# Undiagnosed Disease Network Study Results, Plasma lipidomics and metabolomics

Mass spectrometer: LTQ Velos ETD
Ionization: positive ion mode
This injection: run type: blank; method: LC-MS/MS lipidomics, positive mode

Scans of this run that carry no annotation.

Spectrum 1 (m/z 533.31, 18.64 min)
515.4498 100
524.8580 99
516.3797 71
475.1671 54
473.2536 48
514.7690 26
403.2716 25
445.3598 22
497.3105 20
498.3743 18
489.2606 13
487.4442 13
527.4910 11
457.3120 10
363.3117 10
429.3676 9
297.2001 9
361.2172 8
433.5023 8
525.6391 8
459.2619 8
416.0239 8

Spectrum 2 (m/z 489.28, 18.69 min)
471.3900 100
480.8741 55
472.3559 47
377.1198 32
470.6590 21
429.3869 20
359.2521 19
328.3532 17
331.2670 15
431.4667 14
317.2293 14
443.4511 11
401.2998 11
428.6927 11
445.3939 10
412.3936 10
453.3957 9
357.3518 9
289.2760 9
303.3275 9
327.3667 8
335.2194 8

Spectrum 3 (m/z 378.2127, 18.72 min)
360.3879 100
361.1721 94
99.0818 81
97.1204 58
115.1092 50
113.0918 42
318.0735 40
343.2082 36
248.1598 35
359.7622 35
141.1455 32
122.9708 29
101.1387 28
157.1367 23
111.1153 23
155.0992 19
342.1898 18
320.1452 15
332.2940 13
231.1315 12
125.1278 11
290.1592 11

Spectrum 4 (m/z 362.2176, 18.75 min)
345.1763 100
344.3224 41
113.1380 18
99.0545 17
327.2186 10
111.1014 9
97.0780 9
157.0907 9
232.1477 8
302.2834 8
115.1236 6
137.1075 6
334.2984 6
287.2070 5
221.2752 5
326.3171 5
231.1940 4
343.2846 4
181.1721 4
285.2224 4
275.2315 4
303.0987 4

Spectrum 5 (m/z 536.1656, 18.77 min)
281.0515 100
299.0623 72
415.0374 50
149.0452 47
344.9771 16
341.0186 15
221.0850 13
147.0660 13
359.0291 12
326.9663 11
223.0641 10
417.8578 8
476.8708 8
167.0556 5
239.0951 4
225.0435 3
358.8446 3
503.1089 3
355.0701 3

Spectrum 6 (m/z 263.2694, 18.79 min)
132.1384 100
104.9922 8
245.1533 2
245.2258 2

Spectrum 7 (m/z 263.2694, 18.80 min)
132.0968 100
245.1732 15
146.1705 3

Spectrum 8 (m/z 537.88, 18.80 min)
478.8663 100
419.8531 51
282.0519 19
416.0377 18
281.0514 18
322.9150 17
360.8395 16
304.9047 16
300.0627 15
149.0451 13
299.0621 12
435.8481 10
453.8585 9
436.8552 6
415.0367 5
537.8792 4
342.0182 3
147.0658 3
504.1097 3
150.0436 3
223.0644 3
263.9016 3

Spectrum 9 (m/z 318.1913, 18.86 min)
301.1713 100
157.0706 36
318.1958 29
99.0276 19
300.3163 18
283.1151 13
97.0827 10
169.0611 10
109.0621 8
113.0921 8
243.0865 7
115.0483 6
101.1222 6
141.0825 6
183.1728 5
127.1321 5
137.1560 5
165.2041 4
125.0851 4
143.1685 4
255.0618 3
241.1047 3

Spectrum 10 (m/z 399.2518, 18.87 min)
199.0731 100
299.1621 21
143.0105 20
101.0960 13
98.9841 9
381.3154 7
267.1203 6
125.0000 5
243.0996 4
123.0413 4
213.0550 3
111.0441 3
296.2941 3
183.0625 3
353.3213 2
195.0993 2
181.0839 2

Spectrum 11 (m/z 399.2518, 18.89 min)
299.1712 100
199.0688 16
381.3256 7
255.1697 2
353.4191 2

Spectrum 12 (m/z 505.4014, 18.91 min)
487.3038 100
283.0467 35
488.2622 33
417.1419 29
445.2708 23
281.0096 21
496.8583 18
447.2883 18
469.3522 13
459.3613 12
282.0918 11
301.1090 9
391.2294 9
343.0473 9
470.2344 9
428.3260 8
299.1008 8
443.4087 8
300.1176 8
223.1216 7
375.2598 7
477.3935 7

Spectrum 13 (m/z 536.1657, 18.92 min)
281.0517 100
299.0625 76
415.0377 55
149.0453 52
344.9773 19
341.0186 17
221.0849 14
147.0661 13
359.0291 13
326.9665 11
223.0640 11
417.8581 9
476.8711 9
167.0559 6
239.0954 4
503.1099 4
225.0439 3
355.0708 3
358.8448 3

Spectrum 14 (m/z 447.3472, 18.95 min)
141.0790 100
290.1246 95
289.1081 75
142.1068 52
431.2291 33
308.2124 33
85.0883 32
99.0642 30
307.1376 17
430.3944 15
169.0921 11
318.2084 10
413.2279 10
100.1304 8
429.7054 7
149.0070 7
157.0521 5
115.0551 5
83.0073 5
97.0776 4
108.9427 4
123.0291 4

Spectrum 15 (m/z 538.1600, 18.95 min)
419.8534 100
478.8665 87
360.8397 38
322.9150 28
304.9045 27
283.0488 15
417.0363 14
435.8481 13
281.0521 13
301.0597 13
149.0452 11
479.8679 10
299.0621 10
453.8595 9
282.0522 7
436.8541 7
263.9014 6
420.8550 6
394.8462 4
376.8347 4
361.8461 4
346.9731 4

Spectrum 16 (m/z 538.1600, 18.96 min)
521.0830 100
505.0897 35
419.8773 33
478.8996 21
283.0932 9
281.0786 8
478.0471 7
480.0255 7
282.0658 4
420.9554 3
519.5049 3
521.8834 2

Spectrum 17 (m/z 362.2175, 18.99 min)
345.1646 100
362.2205 89
344.2993 34
99.0728 15
113.0814 13
101.1154 11
123.1538 9
157.1186 9
327.1267 8
302.1131 7
243.1340 7
181.0994 6
141.0867 6
151.1836 5
232.1573 5
285.2728 4
215.0905 4
115.1234 4
139.0835 4
305.1800 4
95.0890 4
318.0902 4

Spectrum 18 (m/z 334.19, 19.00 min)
317.2068 100
316.1528 68
169.0745 24
171.1674 24
274.1858 22
157.1606 22
299.2624 17
215.2208 15
113.0453 15
166.8678 14
109.1005 13
204.1455 13
149.1517 12
99.0736 12
111.0655 12
115.1253 12
131.0496 12
182.9390 9
256.9979 9
151.1480 8
123.1149 8
276.0742 7

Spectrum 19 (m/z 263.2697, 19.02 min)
132.1384 100
104.9923 8
245.1529 3
146.1543 2
123.0804 2

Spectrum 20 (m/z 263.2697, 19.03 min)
132.1269 100
245.2036 14
146.1677 3

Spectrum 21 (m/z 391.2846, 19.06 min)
149.0312 100
280.1845 87
375.2159 56
374.3447 55
150.0609 51
279.1326 45
113.1081 40
167.0699 22
262.0897 19
71.0329 15
357.1960 14
114.1196 14
99.0789 13
332.1449 11
157.1972 11
97.0961 9
261.2486 9
141.0738 8
168.1132 8
356.3972 8
123.1549 8
373.3094 7

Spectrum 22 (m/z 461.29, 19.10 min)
303.0778 100
289.2362 99
141.1728 86
443.3041 84
155.1011 62
99.0615 46
85.1015 33
307.2680 33
321.2368 32
444.3096 28
401.2164 28
442.4979 15
148.9995 12
425.2393 12
255.0786 11
403.1742 11
405.1990 9
415.2663 8
113.1410 8
329.1848 8
452.1602 7
426.2023 7

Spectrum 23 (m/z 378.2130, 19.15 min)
360.3184 100
361.2243 81
99.0277 68
157.0711 64
97.0951 46
248.2295 32
111.0838 32
123.0612 31
141.1270 30
115.0732 30
343.2298 26
318.2360 24
113.0957 21
195.1614 19
155.1578 16
359.6650 16
290.2856 15
142.1843 14
85.0981 14
342.2940 13
109.1246 12
320.3659 12

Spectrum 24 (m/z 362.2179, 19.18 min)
345.2299 100
344.2989 44
302.2691 15
97.0964 14
157.1204 13
327.2623 11
232.1274 9
181.0959 8
115.1546 8
343.3430 7
320.3669 7
259.2896 5
316.2692 5
303.2243 5
139.1076 5
169.1348 4
295.2527 4
334.3062 4
285.2102 4
304.3111 4
260.2116 4
287.3213 4

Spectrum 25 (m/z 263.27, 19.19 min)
132.1384 100
104.9922 8
245.1535 3
146.1543 2
245.2267 2
245.1175 2

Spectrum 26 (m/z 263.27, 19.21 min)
132.1315 100
245.1873 14

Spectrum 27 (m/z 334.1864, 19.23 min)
316.3008 100
317.1638 82
169.1391 30
171.1646 25
149.0636 24
274.1353 22
215.1658 20
99.0762 17
123.1413 16
157.1754 15
167.1475 12
257.2359 11
141.1152 11
299.2032 11
204.2449 9
127.1658 8
153.0955 8
139.1294 8
121.1484 8
187.2083 7
181.1645 7
155.1430 7

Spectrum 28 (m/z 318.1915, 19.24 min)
301.1734 100
157.0488 31
97.0329 13
300.2687 12
283.0793 11
169.1065 9
113.0656 9
115.0398 8
127.1336 7
101.1139 6
123.0626 6
243.0624 5
109.0594 5
183.1956 5
155.1120 5
111.1459 5
125.1335 4
258.1199 4
141.1027 4
137.1218 3
191.1765 3
171.2005 2

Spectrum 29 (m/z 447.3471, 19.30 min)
290.1431 100
141.1013 92
289.1715 56
142.1116 47
85.0785 32
431.1913 31
308.1753 27
99.1101 24
430.3305 17
307.2678 16
318.1574 10
413.2574 9
149.1182 7
169.1788 5
115.1102 5
157.0919 4
113.1209 4
111.0590 4
403.2403 3
439.7281 3
150.0731 3
371.1806 3

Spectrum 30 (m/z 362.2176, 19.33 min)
345.1873 100
344.2651 34
99.0430 16
157.1074 14
302.1567 13
113.0999 12
123.1160 7
343.2386 7
111.1504 7
327.2495 7
326.4035 6
305.1302 6
181.2139 5
132.1594 5
232.1846 4
299.2020 4
215.2295 4
125.1015 4
304.2789 4
247.1520 4
287.3122 4
222.2214 3

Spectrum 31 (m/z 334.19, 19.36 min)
317.2247 100
316.2417 81
101.1195 28
157.0786 24
113.0607 23
99.0827 19
171.1219 18
169.1300 15
274.2060 15
123.1103 13
299.2362 13
167.1406 12
115.1572 12
141.1102 11
271.2000 11
109.1401 11
111.0851 11
298.3332 10
292.2050 9
127.0332 9
131.1246 8
153.1426 8

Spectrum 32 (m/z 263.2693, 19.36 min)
132.1384 100
104.9923 8
245.1535 3
245.2264 2

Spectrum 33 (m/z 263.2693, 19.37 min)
132.1401 100
245.1757 15
146.1379 3

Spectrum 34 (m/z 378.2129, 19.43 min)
360.1796 100
361.2698 67
157.0848 44
141.1235 29
113.1428 29
111.1280 28
318.0791 28
115.1398 28
248.1630 26
123.1555 25
101.0958 19
95.1340 15
171.1346 14
231.1872 12
343.1428 12
327.3861 10
109.0768 9
137.1299 9
139.1217 7
320.3632 7
350.2293 6
177.1645 6

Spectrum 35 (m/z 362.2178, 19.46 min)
345.2137 100
344.3288 41
99.1067 12
327.3105 11
157.1932 10
97.0981 10
343.4032 8
132.1022 7
302.2087 7
181.1120 6
115.1354 6
123.1109 5
215.2529 5
317.2448 5
139.1668 5
243.2176 4
171.2045 4
287.2495 4
304.2725 4
235.1394 3
326.3965 3
320.1648 3

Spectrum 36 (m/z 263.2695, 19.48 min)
132.1385 100
104.9923 7
245.1538 3
245.2258 2
123.0806 2

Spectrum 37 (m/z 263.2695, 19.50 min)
132.1002 100
245.1435 14
146.1377 3

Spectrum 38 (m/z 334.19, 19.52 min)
317.1564 100
316.2088 66
101.0975 29
97.0941 28
170.9415 27
115.1191 22
299.2242 22
99.1024 19
149.0112 19
157.1196 15
215.1034 15
169.1754 12
274.1760 12
112.9936 11
141.0999 11
131.0213 10
111.1404 10
123.0723 9
167.1453 9
283.1008 9
288.3078 8
203.0280 8

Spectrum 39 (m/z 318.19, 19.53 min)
301.0224 100
157.0521 28
99.0283 19
169.0858 10
97.0263 10
283.1315 9
109.1233 7
127.0302 6
113.1506 5
101.0968 5
243.2180 5
115.0798 5
165.1327 4
123.1018 4
125.0340 3
258.1667 3
141.0532 3
255.1732 3
111.0982 3
241.1542 3
171.0805 3
167.1066 2

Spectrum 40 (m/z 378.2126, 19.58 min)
360.2889 100
361.1999 98
98.9607 48
115.0545 42
157.0838 35
111.0426 31
113.1426 29
318.3812 27
248.2453 21
343.2347 19
97.0456 19
141.1528 18
123.1338 14
151.0514 14
137.1585 13
125.1442 12
369.4125 11
231.1139 10
319.3353 10
316.3574 10
155.1568 9
333.2760 8

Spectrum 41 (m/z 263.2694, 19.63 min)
132.1383 100
104.9921 7
245.1534 3
137.0962 2

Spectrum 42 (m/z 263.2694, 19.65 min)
132.1213 100
245.1406 13
146.1262 2

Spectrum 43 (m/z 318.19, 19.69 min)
301.1384 100
157.0252 32
99.0223 18
283.1728 12
300.1751 12
113.1180 9
169.1662 8
101.0295 7
183.1241 5
243.1913 5
141.1131 5
115.0931 5
123.0950 4
125.1593 4
109.1390 4
127.0350 4
111.1275 4
255.2543 3
155.0859 3
136.9228 3
227.1202 3
171.1597 2

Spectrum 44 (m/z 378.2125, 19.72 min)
360.2729 100
361.2756 52
99.0885 41
113.1353 38
115.1250 37
123.1437 33
157.1635 33
318.1796 33
248.1582 27
141.1777 27
101.1031 18
343.2188 16
318.9745 15
111.1398 13
142.1841 11
289.3089 10
195.2112 9
342.2632 9
171.1082 9
139.1436 9
336.3727 9
334.2903 8

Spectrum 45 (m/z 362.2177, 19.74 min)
345.1480 100
344.2983 31
99.0952 23
97.0473 17
327.0071 14
113.1241 13
123.0404 13
302.0518 12
101.0886 11
157.1655 9
260.1950 9
115.1290 9
232.1797 8
181.1917 8
111.1380 7
132.1674 6
295.1795 6
141.0656 6
215.2184 6
109.0870 5
167.0872 5
303.0457 5

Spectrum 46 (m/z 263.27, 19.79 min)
132.1384 100
104.9922 9
245.1528 3
245.2278 2

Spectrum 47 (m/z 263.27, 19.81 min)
132.1009 100
245.2221 14
146.1664 2

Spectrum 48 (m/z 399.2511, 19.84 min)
299.1144 100
199.0514 15
381.2345 7
299.7285 3
255.1589 3
339.1718 2

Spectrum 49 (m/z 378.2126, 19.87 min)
360.2698 100
361.1627 98
115.1063 51
248.0393 33
113.1231 33
99.0864 27
318.1496 26
141.1459 26
96.9768 26
123.0463 23
101.0678 22
157.1246 21
342.2443 20
343.1744 17
111.1374 17
195.1747 15
334.3199 14
95.1264 13
315.1695 12
109.0271 12
171.1736 11
320.2165 11

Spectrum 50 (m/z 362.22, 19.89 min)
345.1869 100
344.3982 45
99.1023 20
327.0652 16
97.1079 14
157.1172 13
113.0302 12
123.1078 10
100.9794 8
115.0427 8
302.1432 8
95.0905 7
141.1074 6
295.2354 5
303.1146 5
260.1458 5
285.0543 4
171.1265 4
109.1065 4
133.1724 4
343.3385 4
318.2523 4

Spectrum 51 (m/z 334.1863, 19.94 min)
317.2239 100
316.2908 100
215.2213 30
171.1283 29
97.0891 22
101.0791 20
109.1154 19
115.0650 19
169.1231 19
274.1801 18
113.0532 17
157.0585 17
99.1001 15
299.1120 14
123.1288 12
289.1170 10
153.1640 9
306.2038 8
149.0690 8
241.2783 7
290.2538 7
155.1604 7

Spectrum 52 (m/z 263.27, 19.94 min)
132.1384 100
104.9923 8
245.1539 3

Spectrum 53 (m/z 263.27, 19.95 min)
132.1456 100
245.1636 15
146.1199 3

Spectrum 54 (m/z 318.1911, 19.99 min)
301.1365 100
157.0295 35
300.1249 21
99.0827 20
97.0947 14
169.1530 12
283.2074 10
243.1317 7
115.1434 6
113.1367 6
127.1138 6
240.9760 5
183.1477 5
125.1065 4
155.1476 4
111.0741 4
187.1851 4
290.1763 3
259.1526 3
165.1474 3
109.0339 3
171.1887 3

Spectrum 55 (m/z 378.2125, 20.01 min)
360.1933 100
361.2036 90
115.1348 38
99.0676 36
123.0907 34
318.1808 32
157.1156 31
248.2491 26
111.1436 22
343.2070 19
113.1263 18
141.1443 17
319.3141 11
301.0661 10
109.1383 10
159.1443 9
155.0753 9
137.1155 9
139.1001 7
142.1390 7
342.2468 7
293.0833 7

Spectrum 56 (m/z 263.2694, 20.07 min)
132.1384 100
104.9922 6

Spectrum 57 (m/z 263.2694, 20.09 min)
132.1174 100
245.1423 14
146.1370 3

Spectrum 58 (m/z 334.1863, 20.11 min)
317.1690 100
316.2761 72
215.1703 24
97.1266 22
167.1569 20
113.1029 19
115.1024 19
171.1571 17
101.1331 16
157.1547 16
169.1457 15
111.0955 15
299.1674 14
274.2740 13
123.0129 10
149.1450 10
204.1695 10
99.1378 9
271.2109 9
298.1736 7
203.2615 7
243.2532 6

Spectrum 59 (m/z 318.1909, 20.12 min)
301.1661 100
157.1311 32
300.3513 17
99.0715 15
283.0480 14
97.0847 10
169.0908 10
243.0707 7
155.1208 6
123.1240 6
101.0694 5
115.1283 5
127.0888 5
258.1975 4
141.1260 4
111.1004 4
165.1378 4
203.1631 4
137.0511 3
171.0994 3
241.1717 3
299.3700 3

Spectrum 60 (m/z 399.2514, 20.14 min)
299.1927 100
199.0940 15
381.2885 8
255.1987 3
353.4013 2

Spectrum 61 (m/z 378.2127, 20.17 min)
360.3063 100
361.2885 67
115.1242 37
157.1801 27
248.1715 25
113.1275 24
141.1141 24
343.2379 22
318.2192 22
101.1267 21
123.1000 20
342.2722 19
111.1264 17
320.2791 13
137.0690 11
139.1800 11
359.2892 11
195.2145 10
350.2731 9
131.0382 9
155.1647 8
171.1968 8

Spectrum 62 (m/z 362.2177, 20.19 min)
345.1864 100
344.3438 29
97.0105 14
113.0754 14
157.0719 13
327.1633 10
101.1257 9
326.3748 9
123.1087 8
115.1313 8
302.2535 7
181.2086 6
141.1138 6
317.9432 5
285.2418 5
305.2192 4
295.2822 4
304.2603 4
303.2842 4
171.1626 4
169.0562 4
215.1379 4

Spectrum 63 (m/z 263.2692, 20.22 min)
132.1384 100
104.9922 8
146.1543 2
245.1529 2
123.0804 2
